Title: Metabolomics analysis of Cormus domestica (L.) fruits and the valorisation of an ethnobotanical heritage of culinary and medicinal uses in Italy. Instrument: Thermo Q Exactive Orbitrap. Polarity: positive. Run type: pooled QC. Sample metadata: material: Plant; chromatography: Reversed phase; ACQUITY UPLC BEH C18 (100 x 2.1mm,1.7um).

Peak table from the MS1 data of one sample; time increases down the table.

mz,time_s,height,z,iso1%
242.9897,41,1.2e6,-,-
247.1285,42,1.7e6,-,-
286.0918,42,2.2e6,-,-
193.0340,43,1.0e7,1,6
111.0075,43,8.6e6,-,-
275.0734,43,6.6e6,1,10
157.0130,43,6.3e6,-,-
241.1543,43,5.3e6,1,15
407.0427,43,4.8e6,1,16
437.9721,43,1.8e6,1,32
121.0394,43,1.5e6,-,-
176.0915,43,1.3e6,-,-
256.1288,43,1.2e6,-,-
409.0187,43,1.1e6,-,-
316.0547,43,1.1e6,-,-
284.1701,43,1.0e6,-,-
423.1103,43,3.9e6,1,18
212.0073,43,1.5e6,-,-
228.0838,43,1.4e6,-,-
302.0866,43,1.4e6,-,-
291.9509,43,1.3e6,-,-
314.1442,43,1.3e6,-,-
268.0660,43,3.2e6,-,-
171.0286,43,2.0e6,-,-
276.9864,43,1.1e6,-,-
338.1805,43,6.0e6,1,19
319.0996,43,4.6e6,1,13
261.0942,43,4.1e6,-,-
317.0840,43,2.0e6,-,-
273.0214,44,4.8e6,-,-
332.1336,44,1.2e6,-,-
139.0751,45,1.1e6,-,-
210.0370,45,3.7e6,1,8
157.0469,45,2.5e6,-,-
170.0445,46,2.7e6,-,-
142.0497,46,1.2e6,-,-
232.0869,47,4.7e6,-,-
439.1782,47,3.1e6,1,21
265.0228,48,1.4e6,-,-
280.9953,49,1.1e6,-,-
